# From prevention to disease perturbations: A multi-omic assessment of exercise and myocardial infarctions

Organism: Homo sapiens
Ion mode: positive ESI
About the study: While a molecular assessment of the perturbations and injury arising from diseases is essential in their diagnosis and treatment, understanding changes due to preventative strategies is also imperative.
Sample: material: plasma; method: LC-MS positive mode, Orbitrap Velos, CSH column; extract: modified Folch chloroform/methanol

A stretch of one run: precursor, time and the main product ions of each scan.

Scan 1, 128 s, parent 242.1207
86.1130 19
107.9762 8
126.9307 8
144.0610 45
149.9635 4
162.1136 39
180.9306 8
182.0920 100
184.1761 7
200.0262 35
200.9483 74
210.1987 10
224.0943 63
225.0491 25

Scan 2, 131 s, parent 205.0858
145.0655 8
150.0530 6
187.0757 11
205.0881 100

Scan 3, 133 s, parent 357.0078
104.1250 19
184.0641 22
213.1507 5
227.2339 4
229.1338 11
247.1117 10
255.0666 6
257.1173 38
259.0397 6
265.2808 10
283.3178 10
294.3458 5
295.1123 12
296.0266 6
297.0101 38
299.2032 8
309.9763 9
311.1305 31
314.3732 9
315.2049 12
318.9404 6
321.3373 8
324.1495 10
325.1087 59
338.1084 52
339.1632 100
340.1006 29
348.8709 9

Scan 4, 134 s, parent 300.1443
179.9942 5
199.0824 24
200.0788 9
202.1958 6
240.0412 6
242.1848 11
254.2160 11
256.2903 13
258.7753 7
264.1905 6
265.0855 4
267.2005 3
268.1507 6
271.2292 3
272.1877 9
281.2668 7
282.1627 53
283.1548 100

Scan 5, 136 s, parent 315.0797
182.1874 6
187.1903 13
199.0750 5
212.2155 4
229.2176 5
255.1348 11
256.0531 3
269.2548 9
271.1729 3
273.1969 6
287.1719 38
296.2332 16
297.1442 100
298.1707 11
300.1655 4

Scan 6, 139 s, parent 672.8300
420.8560 5
468.1832 4
496.2809 5
497.2844 12
503.2585 11
538.3828 5
553.3530 13
572.1711 10
574.8564 62
588.8242 7
610.9396 8
612.9997 8
614.5717 9
615.3588 5
624.0018 7
628.6822 9
636.4324 8
637.3085 9
640.1656 13
641.2925 24
642.1984 8
646.1475 5
654.3223 31
655.5266 97
656.2111 10
657.0514 8
661.7064 5
664.1034 100

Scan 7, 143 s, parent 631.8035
455.2996 29
456.2676 10
513.0546 3
573.3844 4
596.3314 4
599.3123 3
600.3342 4
613.3162 26
614.6698 100

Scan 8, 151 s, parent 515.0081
104.9920 34
186.9953 100
268.9984 54

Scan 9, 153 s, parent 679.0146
104.9920 12
186.9954 49
268.9984 100

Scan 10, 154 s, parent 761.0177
432.9354 7
514.9456 21
595.9303 8
596.9326 100
678.0158 3
678.9654 47

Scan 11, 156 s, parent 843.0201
514.9346 28
596.9271 9
678.0844 8
678.9532 100
760.1034 5
760.9898 39

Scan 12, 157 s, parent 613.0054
104.9921 12
128.9533 4
144.9847 12
159.0008 4
186.9954 37
193.2237 3
203.0630 4
226.9876 100
241.0034 43
247.0154 3
268.9983 50
275.3037 3
365.1106 3
390.9861 4
488.1560 4
566.0947 3

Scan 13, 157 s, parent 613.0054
448.9397 7
530.9385 16
553.2099 3
554.9122 100
568.9208 85

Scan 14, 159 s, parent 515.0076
104.9920 33
186.9952 100
268.9983 50

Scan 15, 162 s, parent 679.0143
104.9919 11
186.9953 49
268.9982 100

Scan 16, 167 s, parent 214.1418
81.0741 3
97.1013 3
139.1581 6
140.1171 5
158.0500 10
160.1422 3
165.1490 7
168.1597 5
170.1808 4
179.2035 8
182.1369 4
185.1953 6
186.1937 8
196.1873 45
197.2130 100

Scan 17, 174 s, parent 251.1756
59.0886 23
109.1328 4
117.1082 26
123.1298 6
128.9891 35
130.0471 100
135.0514 6
141.1174 7
175.0267 43
178.7879 3
180.0361 5
181.1303 5
187.2020 4
193.1800 12
195.1841 7
205.1980 8
209.1559 8
215.0655 5
223.1156 15
233.1849 63
234.1430 10

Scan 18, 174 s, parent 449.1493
128.9533 16
260.9924 11
328.8331 7
337.0233 50
393.0860 100
449.1437 19

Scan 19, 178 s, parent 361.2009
147.1222 3
197.2538 4
207.2397 12
265.1579 8
275.1221 8
277.1069 3
279.0789 22
289.1737 8
297.1478 7
300.9831 11
302.9747 9
307.1269 56
307.7391 4
325.1580 71
343.1208 100
343.8713 10

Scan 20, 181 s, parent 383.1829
121.1087 5
128.9380 5
133.1300 7
144.9550 8
149.1908 5
157.0834 18
177.1490 6
211.2670 7
225.1123 7
253.1857 9
257.0790 12
265.2879 8
285.2142 21
293.2256 9
299.3423 6
301.0228 24
323.0414 32
325.2957 28
327.0520 12
341.1537 9
343.1007 6
347.4029 6
350.2675 7
351.0445 47
355.3239 10
364.3210 15
365.2796 100
366.2588 26

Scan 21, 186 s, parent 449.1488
128.9534 14
147.1163 3
260.9921 18
318.1301 3
328.8332 14
337.0229 60
393.0861 100
449.1429 20

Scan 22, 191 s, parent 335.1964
260.1476 49
261.1108 12
303.1557 100

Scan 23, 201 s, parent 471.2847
181.0843 9
291.2032 100
303.1920 13
304.1927 5
453.2305 4

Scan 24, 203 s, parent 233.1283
58.0229 8
144.0638 3
148.0911 100
151.1568 5
173.1578 7
177.1992 16
205.2074 5
215.2261 12

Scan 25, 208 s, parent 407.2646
169.0705 6
210.0952 6
277.0988 6
294.2387 12
303.8253 7
307.1824 5
308.9434 8
318.1859 5
320.0277 6
322.7013 20
325.1162 10
329.2946 8
343.7349 11
347.0511 26
349.1030 30
351.1835 9
353.2822 5
361.3591 6
365.1798 5
371.1157 8
372.1500 10
375.1486 5
379.2368 9
380.1069 6
380.9435 6
389.1370 100
390.1712 22
398.8163 5

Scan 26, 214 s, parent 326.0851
124.8989 2
166.1039 2
170.2173 4
176.2269 4
194.1443 4
199.1545 3
211.1401 7
225.1871 2
226.1965 3
237.2943 2
240.1216 2
242.0240 3
245.1011 3
251.2583 5
253.0674 3
264.1188 2
266.2122 4
267.2645 3
269.2159 8
280.3063 3
282.2882 6
290.2887 7
291.1786 5
294.3479 3
307.3326 29
308.2624 36
309.2371 11
326.0853 100

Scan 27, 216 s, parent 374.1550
148.0506 3
176.0819 53
177.0856 11
374.1556 100

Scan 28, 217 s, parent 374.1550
148.0982 6
176.0593 100
177.0643 24

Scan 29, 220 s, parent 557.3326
292.1497 7
318.1274 5
380.1640 11
422.2118 100
430.1818 4
448.1913 99

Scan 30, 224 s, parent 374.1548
148.0506 3
176.0819 54
177.0856 12
374.1556 100

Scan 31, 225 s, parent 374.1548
148.0384 3
176.0785 34
177.0988 6
374.1498 100

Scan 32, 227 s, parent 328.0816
99.0450 11
156.0978 5
182.2348 6
185.0854 5
193.1281 6
210.1243 4
211.1865 6
239.2979 8
242.9914 6
251.0872 11
252.1810 10
253.3208 19
254.1864 9
255.2276 79
256.2335 44
267.1179 4
268.0931 4
269.1669 20
271.2737 7
272.1829 5
273.2737 20
286.9195 8
292.1963 15
293.1851 13
296.3322 4
309.3025 100
310.2943 58
311.2111 40

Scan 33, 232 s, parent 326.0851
99.1162 6
131.1390 5
165.1141 7
208.2554 4
211.2192 4
215.1282 3
241.1642 22
244.9246 6
252.1656 4
253.2260 5
254.0476 3
262.9834 5
267.2252 6
272.0965 4
280.2172 3
281.1909 10
283.0495 3
283.8441 4
284.9136 10
290.1701 14
293.1567 4
294.2014 6
307.3648 35
308.2564 100
309.3336 23

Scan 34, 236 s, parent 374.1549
148.0504 3
176.0818 55
177.0856 12
374.1553 100

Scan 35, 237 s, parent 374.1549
142.0101 6
148.1418 6
166.0099 9
176.1472 100
177.1079 18
178.1138 6
243.2630 5
245.2253 10
263.2135 22
276.2326 6
285.0017 6
288.9014 29
301.2704 6
313.9834 27
315.0614 13
316.1186 23
316.8951 12
326.3177 12
329.9778 5
332.7645 9
336.2115 5
337.2958 7
346.9560 7
348.8491 5
356.2128 33
357.1797 69
358.1303 22
364.8592 6

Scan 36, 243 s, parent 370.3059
135.1622 35
147.1073 26
161.1664 30
189.1845 38
190.2372 24
203.2205 23
216.0525 24
217.1680 16
219.2576 29
233.1852 28
234.2225 41
243.2850 47
244.2564 18
247.2109 15
257.2605 50
259.2439 25
285.0187 21
288.3304 28
310.2321 17
311.1006 39
312.0754 36
313.1871 24
314.1485 22
328.3897 30
332.1392 16
334.1190 100
342.6519 15
352.3778 42

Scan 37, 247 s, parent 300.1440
168.1253 3
212.1228 4
241.0031 10
242.0458 3
257.2549 5
265.1712 5
271.1530 6
272.2522 8
283.1844 100

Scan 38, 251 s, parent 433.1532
159.1155 4
215.1295 11
223.0280 8
245.0624 13
271.2916 5
279.0871 31
320.9729 34
322.9778 3
335.1522 32
377.1038 100
397.3017 5
414.3077 3
415.2706 11
416.2221 3

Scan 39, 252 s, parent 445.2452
93.0228 12
122.1504 14
126.1214 12
128.9536 30
147.1046 15
149.8243 14
164.9211 17
204.9358 15
228.7539 12
300.1459 25
341.0213 32
445.2430 100

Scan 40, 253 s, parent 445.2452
223.0665 6
240.8128 4
292.7232 3
301.2096 4
325.2784 11
333.1354 15
341.0986 3
346.7612 5
360.0551 6
362.9082 27
363.9450 5
369.3039 3
371.2210 3
384.8879 20
386.9927 17
387.7506 9
389.2818 5
399.3520 11
400.9689 5
403.2651 5
409.3097 10
417.1755 3
427.3287 35
428.1913 7
429.0618 100
436.9577 6

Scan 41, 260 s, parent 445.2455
97.1063 15
121.0793 13
128.9532 38
133.0716 12
156.9484 38
164.9207 19
186.0606 14
197.0799 13
204.9400 22
241.2727 15
274.8351 16
282.0626 16
300.1438 26
307.0525 14
311.1254 27
341.0167 22
359.0270 20
362.9255 17
402.4963 16
439.1723 14
445.2414 100

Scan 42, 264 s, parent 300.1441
79.0012 6
140.0564 5
154.1910 5
166.0205 8
173.2189 8
186.0403 5
196.1365 5
200.1050 4
210.0443 11
225.2863 5
226.2702 7
240.2513 19
240.8626 11
242.0851 8
246.2458 16
256.1691 6
258.7585 15
264.2360 13
265.1791 6
270.0854 5
272.3036 9
282.3177 100
283.3536 59
283.9891 9

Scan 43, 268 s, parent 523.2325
211.1050 6
226.1348 4
264.3088 4
318.2076 4
340.3310 7
377.0199 7
399.2848 5
424.8964 6
430.2053 27
432.3362 5
438.1845 12
438.8194 4
440.9671 9
447.3096 100
454.8803 4
462.2783 12
463.0968 34
465.1603 86
476.7501 4
478.9310 11
480.9518 5
485.1041 11
487.1192 18
493.3891 5
496.6919 5
504.4865 54
505.3893 17
506.1821 7

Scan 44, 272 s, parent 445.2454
217.1615 3
234.1582 5
247.0908 4
300.1402 4
307.3597 4
327.0818 4
333.0806 6
341.0871 7
347.0644 5
357.2519 7
360.1618 15
360.8590 4
363.0298 11
373.1935 8
384.2009 6
385.1094 20
387.0288 16
389.1845 10
399.3777 6
401.1443 11
408.9041 10
427.2943 55
429.0173 100
436.9173 16

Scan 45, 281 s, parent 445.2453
233.0234 3
281.1085 6
315.2169 7
325.1641 8
333.1474 19
347.0334 4
357.3048 10
359.2054 6
360.1836 14
362.9658 18
381.7988 6
385.0270 12
385.8207 8
386.8730 7
399.2377 8
401.1194 8
409.2743 15
413.2553 4
417.4077 7
418.1999 7
418.8445 3
427.3676 54
428.4587 6
429.1457 100
436.8087 5
445.2447 17

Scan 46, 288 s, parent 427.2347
111.1305 3
129.1191 6
185.1577 48
203.1318 11
269.2416 51
287.2957 10
297.2959 18
306.7430 4
315.2155 100
342.0969 3
345.0209 8
367.2596 11
369.0476 8
381.3629 13
383.2938 4
391.1969 4
404.0933 5
409.2537 50
410.3265 37
418.8123 4

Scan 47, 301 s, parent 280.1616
149.1549 4
150.0726 4
164.1739 5
165.1895 3
178.1816 5
205.0808 4
206.0898 10
223.1913 4
244.2166 35
245.2219 26
261.3079 8
262.2198 100
263.2075 69

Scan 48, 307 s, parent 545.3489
224.1463 8
225.1407 8
241.0841 8
249.9029 51
251.2438 9
300.7866 12
357.0363 21
427.2313 11
429.3831 12
460.4965 11
463.2542 27
469.4043 8
473.1715 8
484.1118 18
485.1203 60
486.5876 8
487.2242 42
489.1711 21
495.7510 8
501.0319 17
503.1286 13
507.3341 8
509.1418 41
510.2994 8
526.1809 20
527.2927 100
528.2290 11
536.5671 24

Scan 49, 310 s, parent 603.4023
95.0846 6
133.0862 15
147.8857 6
155.0104 37
163.1470 6
164.9214 7
185.2266 6
189.1638 16
203.1800 10
240.9832 5
245.2278 9
259.2411 10
269.2261 65
287.2365 100
299.1202 5
306.8579 7
317.0649 11
318.2370 6
351.9321 6
361.2736 45
365.7861 5
441.2403 30
487.1484 8
584.5737 9

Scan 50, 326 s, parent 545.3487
148.0171 18
227.0940 17
230.9547 22
250.0097 24
276.1171 18
314.1451 15
316.8640 17
321.1945 15
355.1819 36
387.2193 15
429.3272 19
443.7343 25
444.9802 19
458.7840 22
459.9043 37
463.8223 15
485.1263 100
487.0835 38
488.1027 43
489.2133 19
501.0274 14
503.0494 29
509.0509 24
518.8733 16
519.9450 22
526.4008 61
527.3314 100
528.4045 39

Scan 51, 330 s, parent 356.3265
181.0636 13
200.0591 11
206.1650 9
212.8809 7
266.3308 21
269.1584 9
271.0655 7
281.2477 8
282.2351 7
283.1363 13
286.2351 9
293.3474 6
294.2136 10
295.0055 12
296.0860 36
296.9561 32
301.0505 11
311.9286 21
314.2259 7
318.1952 100
319.1135 6
320.0182 14
320.9875 11
333.0892 9
338.3367 73
339.1310 66
340.9957 19
356.3238 61
